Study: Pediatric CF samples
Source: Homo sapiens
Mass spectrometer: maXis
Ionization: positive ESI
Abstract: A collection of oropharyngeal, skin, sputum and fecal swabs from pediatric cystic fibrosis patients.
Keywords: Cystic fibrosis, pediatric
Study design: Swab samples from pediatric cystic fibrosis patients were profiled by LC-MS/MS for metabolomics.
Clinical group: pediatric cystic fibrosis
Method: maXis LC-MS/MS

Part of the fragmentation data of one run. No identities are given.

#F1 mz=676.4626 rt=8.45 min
idx;m/z;Abund
1;512.430;88
2;366.135;127
3;365.133;1000
4;337.103;501
5;163.073;53

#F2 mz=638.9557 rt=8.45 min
idx;m/z;Abund
1;637.420;133
2;637.306;108
3;636.516;109
4;605.401;94
5;523.341;94
6;435.258;144
7;427.332;146
8;411.354;188
9;399.255;99
10;395.369;131
11;395.285;104
12;389.259;125
13;366.128;93
14;345.172;101
15;344.212;110
16;338.106;367
17;337.149;97
18;337.104;1000
19;326.195;95
20;325.197;686
21;233.174;231
22;215.125;111
23;175.083;96
24;172.058;94
25;164.080;106
26;133.084;240
27;117.087;261
28;108.081;124

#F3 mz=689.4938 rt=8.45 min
idx;m/z;Abund
1;687.472;155
2;687.422;86
3;687.334;81
4;686.500;89
5;529.429;279
6;528.423;1000
7;514.407;221
8;510.569;79
9;449.301;123
10;379.138;83
11;377.266;120
12;375.283;248
13;365.134;348
14;338.106;70
15;337.101;548
16;313.281;75
17;261.105;194
18;233.187;76
19;221.139;94
20;175.141;73
21;166.123;83
22;159.118;83
23;154.082;79
24;152.108;101
25;137.105;84
26;133.085;79
27;117.085;124
28;95.081;74

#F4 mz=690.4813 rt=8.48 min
idx;m/z;Abund
1;688.465;116
2;687.465;229
3;631.418;103
4;528.422;429
5;514.410;98
6;512.441;103
7;511.416;129
8;467.305;108
9;450.308;153
10;449.311;177
11;379.147;121
12;377.296;167
13;365.136;427
14;338.102;330
15;337.104;1000
16;265.134;94
17;261.106;178
18;245.133;97
19;209.012;96
20;190.103;253
21;173.130;94
22;165.086;103
23;154.085;172
24;117.090;110
25;111.039;97
26;109.094;93
27;101.069;104
28;87.038;96

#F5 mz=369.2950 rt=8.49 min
idx;m/z;Abund
1;369.295;1000
2;367.312;44
3;324.313;49
4;320.240;59
5;310.302;44
6;283.262;45
7;265.191;55
8;250.177;69
9;200.164;66
10;164.915;126
11;157.098;45
12;121.096;39
13;114.978;43
14;114.086;68
15;109.081;84
16;94.070;62

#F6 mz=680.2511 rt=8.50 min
idx;m/z;Abund
1;366.137;202
2;365.133;1000
3;338.107;91
4;337.102;466

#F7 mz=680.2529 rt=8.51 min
idx;m/z;Abund
1;367.140;47
2;366.136;216
3;365.134;1000
4;338.108;103
5;337.102;497

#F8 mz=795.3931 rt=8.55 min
idx;m/z;Abund
1;482.325;48
2;482.278;226
3;481.274;1000
4;365.136;58
5;338.111;56
6;337.101;397
7;135.115;43

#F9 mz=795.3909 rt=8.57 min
idx;m/z;Abund
1;793.536;155
2;793.436;67
3;613.398;104
4;482.275;287
5;481.326;105
6;481.277;506
7;480.270;122
8;479.308;92
9;479.271;67
10;478.347;63
11;447.309;66
12;443.271;65
13;366.136;59
14;365.131;89
15;342.868;70
16;340.116;68
17;338.108;136
18;337.101;1000
19;333.260;56
20;283.172;56
21;257.146;62
22;187.129;72
23;177.108;92
24;175.147;58
25;159.110;65
26;155.103;61
27;155.030;60
28;105.063;57

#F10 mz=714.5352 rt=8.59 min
idx;m/z;Abund
1;714.540;63
2;712.427;101
3;597.405;47
4;479.269;59
5;401.171;48
6;399.240;55
7;366.133;88
8;365.132;56
9;337.098;76
10;291.189;50
11;285.272;61
12;284.268;68
13;283.259;1000
14;261.107;48
15;245.135;66
16;231.205;47
17;227.126;56
18;210.121;50
19;205.118;47
20;189.158;74
21;189.111;57
22;177.112;57
23;138.096;49
24;133.082;125
25;127.142;52
26;116.075;47
27;109.064;56
28;95.083;55

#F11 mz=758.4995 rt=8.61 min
idx;m/z;Abund
1;758.502;1000
2;756.576;57
3;755.542;55
4;755.499;40
5;740.579;40
6;727.487;39
7;680.438;37
8;676.550;45
9;605.414;44
10;579.445;52
11;445.236;268
12;424.771;42
13;417.288;50
14;416.222;44
15;371.252;46
16;365.138;105
17;365.106;40
18;338.113;75
19;337.099;83
20;333.217;47
21;327.213;40
22;300.292;51
23;276.245;45
24;262.249;49
25;212.131;43
26;209.133;42
27;186.122;42
28;184.071;81

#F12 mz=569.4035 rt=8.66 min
idx;m/z;Abund
1;569.402;1000
2;567.388;101
3;567.333;60
4;551.397;63
5;548.293;65
6;548.112;50
7;430.299;49
8;409.331;58
9;406.306;45
10;404.243;56
11;392.045;59
12;384.663;52
13;383.222;52
14;337.115;74
15;309.060;49
16;277.200;45
17;277.172;68
18;263.211;51
19;260.168;60
20;253.174;50
21;213.127;63
22;209.018;46
23;198.060;47
24;177.122;49
25;169.119;62
26;153.089;63
27;149.093;79
28;109.062;65

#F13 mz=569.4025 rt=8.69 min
idx;m/z;Abund
1;569.400;1000
2;567.376;85
3;566.385;87
4;536.347;61
5;466.246;63
6;451.208;92
7;423.330;63
8;368.184;70
9;345.244;62
10;337.113;100
11;313.205;86
12;309.283;71
13;307.260;60
14;271.097;71
15;269.127;78
16;253.101;77
17;232.086;68
18;231.100;85
19;219.056;60
20;213.121;57
21;193.109;79
22;183.095;75
23;164.922;72
24;151.104;60
25;140.001;68
26;137.134;79
27;133.100;63
28;107.087;105

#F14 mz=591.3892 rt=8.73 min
idx;m/z;Abund
1;589.406;112
2;588.410;158
3;449.253;62
4;432.312;70
5;413.369;109
6;412.368;357
7;411.361;1000
8;354.317;79
9;337.103;119
10;329.315;62
11;313.269;60
12;293.215;73
13;280.198;65
14;271.202;102
15;251.119;88
16;228.993;79
17;211.143;88
18;197.083;62
19;175.105;163
20;172.095;88
21;165.126;61
22;155.143;67
23;151.079;60
24;147.115;61
25;113.057;66
26;110.103;74
27;109.093;62
28;107.080;107

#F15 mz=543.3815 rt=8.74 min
idx;m/z;Abund
1;543.383;1000
2;541.407;58
3;425.245;17
4;353.211;21
5;337.100;117
6;325.130;19
7;284.266;33
8;283.262;20
9;279.117;35
10;277.202;20
11;269.058;37
12;251.055;139
13;241.067;47
14;233.078;18
15;228.134;21
16;223.066;91
17;221.123;20
18;219.136;18
19;217.106;22
20;207.060;39
21;205.041;27
22;189.163;28
23;182.072;23
24;179.067;36
25;177.044;20
26;169.046;20
27;159.114;21
28;105.072;22

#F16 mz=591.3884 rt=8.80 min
idx;m/z;Abund
1;589.425;117
2;589.349;85
3;557.447;73
4;527.267;73
5;417.270;71
6;412.366;620
7;411.359;1000
8;400.242;64
9;393.348;61
10;381.209;82
11;365.137;172
12;338.093;64
13;332.302;71
14;304.286;61
15;278.210;62
16;277.141;71
17;261.268;67
18;249.217;57
19;240.182;62
20;235.107;66
21;207.141;60
22;203.191;65
23;193.120;63
24;157.119;62
25;140.063;63
26;133.097;67
27;131.082;59
28;81.063;80

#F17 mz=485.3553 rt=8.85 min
idx;m/z;Abund
1;485.353;1000
2;483.341;146
3;482.352;66
4;482.310;47
5;470.345;46
6;469.327;135
7;467.307;60
8;466.337;89
9;465.329;66
10;451.329;46
11;423.326;53
12;409.308;108
13;373.195;49
14;235.234;44
15;229.114;53
16;213.117;96
17;175.149;49
18;165.122;44
19;163.148;47
20;161.091;46
21;157.091;46
22;152.113;44
23;151.073;44
24;133.094;66
25;131.047;52
26;121.098;44
27;112.080;44
28;95.045;68

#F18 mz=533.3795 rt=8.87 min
idx;m/z;Abund
1;533.380;1000
2;531.320;269
3;517.388;36
4;495.352;66
5;493.329;36
6;477.356;37
7;475.317;28
8;473.309;32
9;335.218;224
10;333.200;128
11;318.215;35
12;317.209;55
13;293.093;49
14;275.083;119
15;249.213;30
16;235.127;28
17;233.097;27
18;227.127;85
19;220.065;56
20;219.057;231
21;215.059;44
22;195.117;29
23;161.129;28
24;139.125;29
25;125.124;28
26;109.102;33
27;95.079;50
28;78.041;33

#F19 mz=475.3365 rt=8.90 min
idx;m/z;Abund
1;475.335;1000
2;473.302;530
3;472.335;310
4;457.323;213
5;440.345;239
6;439.317;178
7;431.361;211
8;313.271;253
9;310.285;355
10;309.278;517
11;271.204;188
12;231.209;235
13;215.148;185
14;203.139;235
15;195.095;222
16;193.106;235
17;187.105;272
18;185.124;191
19;183.097;204
20;181.083;220
21;177.088;181
22;150.130;178
23;145.094;256
24;137.059;294
25;135.111;222
26;133.099;192
27;109.098;175
28;93.064;239

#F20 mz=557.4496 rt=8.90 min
idx;m/z;Abund
1;555.445;56
2;555.407;71
3;555.355;114
4;520.317;103
5;519.306;120
6;455.282;62
7;358.193;51
8;357.199;176
9;347.256;89
10;302.210;191
11;301.208;1000
12;283.251;45
13;224.013;41
14;217.097;87
15;217.081;58
16;209.115;42

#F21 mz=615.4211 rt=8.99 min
idx;m/z;Abund
1;615.422;1000
2;613.435;69
3;612.424;32
4;453.279;36
5;427.349;97
6;426.297;32
7;425.337;43
8;396.375;33
9;337.189;44
10;337.102;48
11;335.178;51
12;319.186;65
13;317.171;75
14;273.222;32
15;255.011;36
16;248.239;32
17;247.209;49
18;245.221;33
19;215.181;33
20;209.197;33
21;207.149;34
22;201.161;33
23;191.096;32
24;172.135;32
25;165.054;32
26;149.097;41
27;139.070;41
28;125.095;46

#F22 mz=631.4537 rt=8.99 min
idx;m/z;Abund
1;631.454;1000
2;629.445;519
3;593.401;73
4;383.244;71
5;343.125;72
6;339.249;86
7;337.171;73
8;337.105;180
9;336.219;76
10;335.216;538
11;333.208;83
12;328.229;206
13;327.223;557
14;319.232;193
15;319.168;85
16;317.165;101
17;299.247;71
18;294.242;88
19;280.226;85
20;236.989;76
21;221.202;76
22;211.102;74
23;185.116;74
24;157.098;76
25;137.131;83
26;125.126;76
27;95.083;85
28;89.020;87

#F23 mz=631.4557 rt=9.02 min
idx;m/z;Abund
1;631.453;1000
2;629.449;396
3;629.384;105
4;619.443;111
5;613.445;122
6;491.331;110
7;379.196;100
8;337.233;108
9;337.103;178
10;335.214;172
11;333.195;142
12;327.234;382
13;320.223;177
14;319.221;442
15;319.171;124
16;296.236;99
17;281.019;156
18;279.233;188
19;277.168;95
20;267.007;104
21;245.149;117
22;205.114;158
23;203.181;147
24;196.100;120
25;181.130;98
26;139.108;99
27;135.129;108
28;125.086;123

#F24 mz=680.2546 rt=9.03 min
idx;m/z;Abund
1;366.138;230
2;365.134;1000
3;338.105;112
4;337.103;448

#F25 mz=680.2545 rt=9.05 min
idx;m/z;Abund
1;366.136;172
2;365.134;1000
3;338.106;105
4;337.102;430

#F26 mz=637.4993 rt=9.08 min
idx;m/z;Abund
1;637.497;1000
2;635.486;491
3;635.433;309
4;634.479;95
5;571.395;220
6;551.460;92
7;539.381;104
8;493.347;102
9;423.321;100
10;366.449;96
11;366.344;92
12;365.336;297
13;365.129;106
14;337.107;248
15;326.200;95
16;325.197;314
17;319.218;214
18;295.172;101
19;243.195;211
20;227.200;112
21;221.139;93
22;213.115;115
23;209.107;94
24;199.128;378
25;189.117;116
26;141.094;107
27;133.077;98
28;106.044;118

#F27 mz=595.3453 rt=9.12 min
idx;m/z;Abund
1;595.345;1000
2;593.425;45
3;593.376;39
4;592.412;50
5;540.286;77
6;539.509;37
7;539.284;67
8;473.310;33
9;465.206;59
10;445.349;30
11;385.258;28
12;366.895;28
13;365.341;29
14;361.048;34
15;338.107;42
16;319.221;28
17;278.221;27
18;273.250;27
19;265.135;32
20;263.237;31
21;263.202;28
22;227.162;33
23;199.125;84
24;195.116;34
25;149.053;31
26;145.094;30
27;137.134;27
28;97.058;33

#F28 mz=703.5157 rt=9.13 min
idx;m/z;Abund
1;703.518;298
2;701.524;173
3;701.418;117
4;700.478;77
5;544.460;91
6;543.443;458
7;542.437;857
8;541.467;319
9;540.461;985
10;537.348;50
11;524.805;49
12;524.426;91
13;522.451;212
14;509.321;49
15;505.335;66
16;389.256;119
17;381.252;52
18;377.323;91
19;366.136;118
20;365.133;1000
21;349.059;56
22;338.108;144
23;337.104;309
24;233.167;99
25;197.130;84
26;163.071;150
27;143.100;47
28;117.088;167

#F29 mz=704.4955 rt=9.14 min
idx;m/z;Abund
1;702.499;41
2;702.452;51
3;701.508;121
4;544.440;73
5;543.444;252
6;542.440;847
7;541.464;190
8;540.461;705
9;525.422;40
10;524.428;130
11;522.449;110
12;384.387;47
13;377.324;42
14;365.134;1000
15;351.071;70
16;338.112;57
17;337.097;99
18;233.177;48
19;176.089;124
20;175.125;50
21;174.115;55
22;158.076;159
23;156.099;192
24;140.066;160
25;138.088;47
26;128.067;47
27;117.086;47

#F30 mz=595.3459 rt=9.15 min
idx;m/z;Abund
1;595.337;1000
2;593.451;152
3;593.332;497
4;592.472;73
5;539.272;123
6;538.267;93
7;537.263;126
8;463.186;79
9;413.389;77
10;337.113;111
11;297.276;108
12;253.185;78
13;239.146;94
14;211.169;80
15;207.093;77
16;204.179;85
17;201.166;84
18;199.129;194
19;193.117;72
20;190.089;72
21;181.155;77
22;179.141;82
23;171.140;71
24;157.116;91
25;145.100;87
26;135.117;126
27;122.101;79
28;85.096;74
